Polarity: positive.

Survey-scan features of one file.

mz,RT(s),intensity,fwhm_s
550.528,909,8.2e1,7
488.418,909,5.1e1,10
632.620,909,5.1e1,7
174.961,909,4.2e1,9
409.362,909,3.7e1,9
686.541,909,3.6e1,5
354.935,909,3.0e1,14
243.887,910,1.0e2,35
658.516,910,9.2e1,12
524.524,910,7.4e1,4
554.447,910,6.0e1,10
313.909,910,5.7e1,23
469.453,910,5.6e1,8
547.498,910,5.3e1,6
512.523,910,4.1e1,8
660.501,910,3.7e1,6
426.405,910,3.4e1,3
662.666,910,3.3e1,5
244.887,910,3.3e1,8
224.990,910,3.1e1,5
151.955,910,2.8e1,10
512.418,910,8.3e1,4
535.502,910,5.8e1,4
790.596,910,5.3e1,16
516.449,910,5.3e1,4
549.511,910,5.0e1,6
760.585,910,4.6e1,10
526.438,911,1.1e2,24
479.440,911,6.6e1,8
574.531,911,6.2e1,8
600.475,911,5.5e1,7
453.411,911,4.8e1,3
636.649,911,4.5e1,4
495.468,911,7.0e1,12
422.375,911,6.0e1,9
462.403,911,5.1e1,8
620.614,911,5.1e1,9
554.562,911,4.3e1,8
579.565,911,3.7e1,3
500.435,911,3.2e1,3
702.549,912,7.8e1,10
396.339,912,7.8e1,39
566.564,912,6.4e1,20
463.400,912,4.9e1,11
502.445,912,4.7e1,4
623.639,912,3.7e1,7
717.572,912,3.4e1,6
605.584,912,3.3e1,6
452.408,912,9.0e1,13
495.477,912,7.0e1,6
628.517,912,5.9e1,4
383.217,912,4.7e1,5
452.418,913,9.9e1,5
550.538,913,8.5e1,3
576.546,913,7.2e1,6
450.402,913,5.4e1,8
490.440,913,8.0e1,14
470.467,913,7.0e1,19
476.422,913,6.6e1,14
391.293,913,4.3e1,6
453.784,913,4.3e1,8
256.920,913,3.9e1,3
644.500,913,3.7e1,5
498.406,914,8.0e1,6
529.434,914,7.3e1,13
459.346,914,3.8e1,4
638.648,914,3.4e1,8
425.381,914,3.2e1,4
377.328,914,3.1e1,3
322.299,914,2.9e1,4
468.456,914,9.7e1,9
538.535,914,7.9e1,16
483.466,914,7.2e1,3
113.968,914,7.1e1,38
606.601,914,6.6e1,7
535.495,914,6.1e1,5
380.334,914,5.1e1,12
357.259,914,4.7e1,5
513.525,914,2.9e1,4
485.396,915,5.5e1,5
286.905,915,4.2e1,5
515.421,915,4.0e1,4
114.019,915,3.9e1,30
664.671,915,3.9e1,9
282.225,915,3.4e1,4
589.549,915,3.2e1,5
176.958,915,2.8e1,5
556.471,915,9.9e1,4
604.588,915,7.0e1,14
423.341,915,6.1e1,4
615.499,915,5.9e1,11
487.390,915,5.7e1,6
716.554,915,5.4e1,10
491.432,915,5.0e1,4
451.404,915,4.9e1,12
553.550,915,4.1e1,6
730.574,915,3.9e1,6
619.605,915,3.4e1,5
652.684,915,3.1e1,6
633.621,915,3.0e1,14
258.900,915,2.8e1,3
542.451,916,1.0e2,6
504.455,916,9.0e1,13
481.453,916,7.5e1,26
494.819,916,5.7e1,6
537.517,916,5.7e1,11
475.410,916,5.5e1,12
241.887,916,5.5e1,10
554.573,916,4.8e1,6
154.984,916,4.6e1,5
575.538,916,4.2e1,3
559.488,916,3.7e1,4
302.904,916,3.4e1,6
381.208,916,3.4e1,5
412.388,916,3.3e1,4
512.414,916,8.5e1,6
470.473,916,5.7e1,6
610.633,916,5.3e1,9
644.619,916,4.3e1,7
684.614,916,4.2e1,5
427.388,916,3.4e1,7
438.390,917,1.0e2,13
466.441,917,9.9e1,4
672.533,917,7.1e1,11
495.472,917,6.6e1,2
523.505,917,6.3e1,5
618.595,917,6.2e1,8
554.456,917,5.6e1,5
503.428,917,5.0e1,6
567.558,917,4.9e1,5
419.341,917,4.2e1,11
291.255,917,3.3e1,3
500.517,917,3.2e1,11
552.546,917,8.9e1,9
588.546,917,5.9e1,5
505.457,917,5.9e1,20
149.953,917,5.7e1,11
241.891,917,5.6e1,5
101.012,917,5.4e1,46
497.488,917,5.3e1,5
313.910,917,5.0e1,24
286.910,917,4.7e1,15
282.280,917,4.3e1,5
501.409,917,3.8e1,4
550.532,918,9.6e1,4
592.590,918,7.1e1,6
604.578,918,6.5e1,7
465.406,918,6.4e1,5
571.467,918,5.7e1,4
597.499,918,3.6e1,8
718.539,918,3.3e1,3
606.591,918,7.2e1,4
545.477,918,5.5e1,3
673.530,918,3.7e1,5
224.993,918,3.2e1,4
371.282,918,2.8e1,5
335.282,919,7.9e1,9
629.538,919,5.1e1,4
557.464,919,4.8e1,3
669.297,919,4.3e1,7
449.380,919,4.2e1,3
460.382,919,3.5e1,4
678.257,919,3.5e1,18
549.512,919,7.5e1,8
165.993,919,6.8e1,40
484.490,919,6.1e1,6
357.265,919,4.6e1,5
511.402,919,3.7e1,5
409.349,919,3.6e1,2
201.982,919,3.1e1,3
313.249,919,3.0e1,4
453.414,920,5.5e1,9
450.406,920,5.2e1,6
462.403,920,5.1e1,7
379.313,920,5.0e1,7
488.421,920,4.2e1,5
546.502,920,9.1e1,12
542.444,920,8.2e1,3
464.419,920,8.0e1,16
456.456,920,6.0e1,22
443.334,920,5.8e1,9
479.430,920,5.3e1,4
494.812,920,5.3e1,10
452.414,921,8.8e1,4
628.518,921,8.6e1,3
746.573,921,6.6e1,19
516.459,921,6.5e1,19
644.625,921,4.9e1,5
491.439,921,4.9e1,4
435.368,921,4.8e1,14
463.391,921,4.5e1,5
593.586,921,4.5e1,8
448.383,921,4.3e1,12
577.550,921,4.1e1,15
100.962,921,2.9e1,14
436.385,921,5.7e1,9
554.176,921,5.0e1,6
703.548,921,4.2e1,14
372.105,921,3.6e1,5
674.673,921,3.6e1,5
341.920,921,3.5e1,5
434.371,921,3.4e1,10
431.329,921,2.8e1,3
566.570,922,9.5e1,9
284.915,922,9.4e1,13
371.103,922,8.1e1,6
593.283,922,8.1e1,5
495.475,922,7.5e1,8
549.522,922,7.2e1,7
519.474,922,6.7e1,15
541.454,922,5.7e1,4
286.902,922,5.4e1,4
476.414,922,5.3e1,4
457.351,922,4.0e1,4
156.997,922,4.0e1,4
302.899,922,3.8e1,12
367.323,922,3.2e1,4
584.488,922,9.2e1,16
512.522,922,7.7e1,8
484.496,922,6.1e1,7
547.498,922,6.1e1,9
475.405,922,5.6e1,7
379.308,922,5.2e1,17
357.268,922,4.9e1,4
117.964,922,4.5e1,29
291.256,922,3.9e1,11
635.629,922,3.7e1,5
411.367,922,3.6e1,4
638.654,922,3.0e1,3
178.995,922,2.9e1,6
596.614,923,6.3e1,9
500.403,923,4.1e1,4
686.532,923,3.9e1,5
660.515,923,3.9e1,5
424.370,923,9.2e1,12
540.449,923,8.3e1,16
102.128,923,7.6e1,9
422.366,923,7.3e1,10
573.434,923,5.9e1,3
596.602,923,5.7e1,7
477.420,923,5.0e1,12
453.419,923,4.8e1,5
716.562,923,3.8e1,7
690.689,923,3.3e1,5
760.572,923,2.9e1,5
322.301,923,2.8e1,6
468.453,924,8.9e1,7
612.547,924,6.1e1,4
648.636,924,5.7e1,11
450.402,924,5.2e1,6
449.386,924,4.5e1,7
391.288,924,4.5e1,7
499.507,924,3.9e1,26
603.562,924,3.3e1,5
533.365,924,3.1e1,10
478.436,924,8.9e1,36
702.545,924,8.3e1,24
483.458,924,8.1e1,5
504.456,924,8.1e1,8
497.475,924,7.6e1,8
571.480,924,7.4e1,11
586.533,924,7.1e1,5
551.538,924,6.8e1,18
473.370,924,5.4e1,6
616.592,924,5.3e1,7
435.373,924,5.0e1,3
502.443,924,4.9e1,8
427.389,924,4.6e1,7
650.662,924,4.4e1,3
621.619,924,4.3e1,20
595.607,924,4.0e1,5
688.662,924,3.8e1,4
113.018,925,1.1e2,44
452.407,925,1.1e2,7
243.890,925,9.1e1,7
100.013,925,8.7e1,42
530.473,925,8.7e1,16
547.509,925,6.7e1,18
533.488,925,6.5e1,5
545.485,925,6.4e1,6
636.644,925,6.2e1,14
425.367,925,5.7e1,8
539.543,925,4.9e1,8
149.952,925,3.8e1,6
224.993,925,3.1e1,17
569.584,925,3.0e1,4
112.520,925,1.1e2,48
538.529,925,1.1e2,11
564.555,925,1.0e2,4
476.425,925,6.2e1,5
561.522,925,5.4e1,14
557.469,925,5.4e1,6
676.661,925,5.2e1,11
499.399,925,4.8e1,7
412.383,925,3.1e1,5
493.452,926,8.0e1,28
445.331,926,7.8e1,17
554.457,926,6.9e1,23
519.466,926,6.2e1,3
101.509,926,5.9e1,38
451.399,926,5.1e1,4
241.886,926,5.0e1,10
409.361,926,4.9e1,7
453.796,926,4.8e1,4
662.666,926,4.7e1,12
397.341,926,4.4e1,7
664.675,926,4.3e1,5
407.336,926,4.1e1,6
635.646,926,3.4e1,4
442.448,926,3.2e1,5
498.504,926,8.7e1,17
470.469,926,7.8e1,6
544.487,926,7.6e1,23
579.560,926,6.5e1,6
165.989,926,5.7e1,4
575.527,926,5.6e1,5
790.590,926,4.8e1,10
575.412,926,3.3e1,4
582.598,927,6.4e1,7
464.417,927,6.2e1,3
746.562,927,6.0e1,4
149.025,927,5.7e1,8
357.265,927,5.2e1,5
501.407,927,4.7e1,7
527.541,927,4.1e1,9
415.306,927,3.7e1,8
623.639,927,3.1e1,10
620.621,928,7.6e1,14
485.389,928,6.4e1,9
421.353,928,6.1e1,39
447.367,928,5.0e1,11
698.626,928,4.2e1,3
351.267,928,3.9e1,8
383.225,928,3.8e1,7
647.632,928,3.6e1,6
159.975,928,3.0e1,7
542.451,928,9.4e1,3
580.585,928,8.9e1,5
523.503,928,8.8e1,10
747.585,928,4.2e1,4
500.428,928,4.0e1,7
649.630,928,3.2e1,6
692.683,928,3.1e1,6
509.487,929,9.8e1,28
598.522,929,7.3e1,6
443.339,929,5.7e1,2
644.615,929,5.6e1,10
256.917,929,3.1e1,8
300.899,929,3.0e1,2
377.324,929,2.9e1,5
492.454,929,1.1e2,4
590.565,929,9.4e1,19
357.261,929,5.1e1,3
650.668,929,4.8e1,7
461.378,929,4.7e1,15
499.410,929,4.5e1,7
480.451,930,1.0e2,3
521.492,930,8.3e1,5
463.403,930,5.5e1,10
291.253,930,4.7e1,18
302.903,930,3.5e1,15
287.898,930,3.2e1,6
429.316,930,4.3e1,13
581.580,930,4.3e1,5
419.333,930,4.3e1,8
704.544,930,3.7e1,3
392.333,930,3.1e1,3
271.277,931,1.1e2,5
141.987,931,1.0e2,18
558.503,931,8.0e1,8
530.466,931,8.0e1,4
504.446,931,7.8e1,3
422.375,931,7.6e1,12
479.434,931,6.0e1,8
502.433,931,6.0e1,4
616.470,931,5.4e1,8
456.453,931,5.1e1,9
455.434,931,4.9e1,5
674.663,931,4.8e1,8
393.320,931,3.8e1,15
368.313,931,3.3e1,4
470.472,931,8.6e1,17
478.442,931,7.8e1,7
366.323,931,7.7e1,29
436.376,931,7.0e1,6
648.651,931,6.5e1,7
379.306,931,5.5e1,9
217.108,931,2.8e1,5
525.527,932,7.1e1,4
473.375,932,5.8e1,6
630.607,932,5.6e1,5
676.672,932,4.9e1,3
660.644,932,4.7e1,8
513.524,932,4.1e1,7
633.613,932,4.0e1,6
453.791,932,3.9e1,9
686.670,932,3.4e1,6
371.108,932,3.0e1,4
241.888,932,5.9e1,26
462.402,932,5.8e1,8
